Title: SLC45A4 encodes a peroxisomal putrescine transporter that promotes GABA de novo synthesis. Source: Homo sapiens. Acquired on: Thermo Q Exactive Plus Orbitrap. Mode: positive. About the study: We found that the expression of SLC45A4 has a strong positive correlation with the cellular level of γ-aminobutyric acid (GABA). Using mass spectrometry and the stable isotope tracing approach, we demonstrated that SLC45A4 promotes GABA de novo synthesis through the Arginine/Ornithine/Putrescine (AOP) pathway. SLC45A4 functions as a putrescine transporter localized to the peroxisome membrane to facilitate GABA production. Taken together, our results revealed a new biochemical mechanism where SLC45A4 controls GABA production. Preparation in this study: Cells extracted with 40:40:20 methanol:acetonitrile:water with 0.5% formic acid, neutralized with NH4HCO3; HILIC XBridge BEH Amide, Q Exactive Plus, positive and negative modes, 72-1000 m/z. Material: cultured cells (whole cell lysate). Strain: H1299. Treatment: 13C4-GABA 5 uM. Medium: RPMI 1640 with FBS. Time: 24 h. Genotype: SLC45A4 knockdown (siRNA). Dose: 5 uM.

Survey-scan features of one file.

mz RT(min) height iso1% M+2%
84.045 7.80 8.2e5 5 -
87.045 7.80 4.9e5 - -
86.061 7.80 3.6e5 - -
90.073 7.80 1.8e6 3 -
89.067 7.80 1.4e6 6 4
107.100 7.80 9.3e5 6 -
91.058 7.80 7.3e5 - -
177.105 7.80 4.7e5 9 -
87.064 7.80 3.4e5 - -
107.081 7.80 3.2e5 - -
252.070 7.81 5.5e5 9 -
345.143 7.82 3.9e5 - -
89.067 7.88 1.1e6 - -
146.117 7.89 5.8e5 9 -
110.057 7.99 6.1e5 - -
133.061 8.08 2.1e6 - -
136.078 8.25 7.8e5 - -
136.078 8.28 7.0e5 - -
258.110 8.30 4.0e6 8 -
104.107 8.30 7.0e5 6 -
297.007 8.49 3.1e5 - -
338.967 8.52 3.7e5 - -
216.063 8.57 3.3e5 - -
339.017 8.66 6.0e5 - -
297.991 8.68 9.6e5 - -
340.996 8.68 3.7e5 - -
268.060 8.78 4.7e5 - -
333.060 8.79 1.1e6 11 -
84.045 8.79 2.4e6 6 -
287.055 8.79 6.0e5 12 -
268.010 8.79 3.1e5 8 -
148.060 8.80 4.7e7 6 1
130.050 8.80 4.8e6 6 1
227.034 8.80 1.7e6 8 -
246.028 8.80 5.8e5 9 -
518.060 8.80 2.9e5 19 -
102.055 8.80 1.1e6 6 -
419.275 8.82 4.3e5 - -
493.091 8.83 3.8e5 17 -
330.072 8.85 7.1e5 10 5
144.982 8.86 2.5e6 5 45
233.914 8.86 3.9e5 - -
235.913 8.86 3.7e5 - -
162.008 8.86 3.7e5 - -
308.091 8.87 1.1e7 11 4
391.233 8.87 3.4e5 - -
406.059 8.89 4.0e5 - -
346.037 8.89 5.2e5 - -
134.045 9.00 6.5e5 - -
260.044 9.14 4.3e5 - -
199.039 9.18 8.6e5 - -
218.033 9.21 7.8e5 - -
242.052 9.21 4.5e5 - -
299.970 9.21 3.7e5 9 -
200.023 9.22 7.3e6 7 1
158.012 9.22 1.6e6 - -
158.996 9.22 4.0e5 - -
98.976 9.23 7.6e5 - -
180.978 9.23 7.1e5 6 -
255.980 9.23 3.5e5 - -
222.005 9.24 1.7e6 - -
379.994 9.29 3.0e5 - -
338.967 9.35 6.1e5 - -
608.088 9.64 3.8e5 20 -
348.070 9.65 3.3e5 - -
664.115 9.74 7.1e5 25 -
136.062 9.75 1.4e6 6 -
123.055 9.75 9.2e5 7 -
156.077 9.75 4.7e5 7 -
305.097 9.85 4.3e5 12 -
322.076 11.09 9.2e5 12 -
218.984 11.23 3.9e5 - -
259.960 11.28 3.8e5 - -
196.189 11.46 3.3e5 10 -
180.161 11.50 8.6e5 7 -
193.130 12.00 4.2e6 - -
175.119 12.01 3.0e6 6 -
184.073 12.02 4.0e6 6 -
419.275 12.04 3.8e5 - -
122.108 12.46 4.5e5 - -
139.135 12.59 1.2e6 - -
155.163 12.71 5.0e5 7 -
242.642 13.32 4.1e5 25 -
262.981 15.48 1.0e6 - -
142.948 15.92 5.5e5 - -
164.930 15.92 3.8e5 - -
134.081 16.02 6.6e5 - -
168.946 18.27 4.4e5 - -
234.917 18.41 3.0e5 - -
130.159 19.50 7.2e5 - -
102.128 20.57 5.8e5 - -
88.113 21.10 7.7e5 6 -
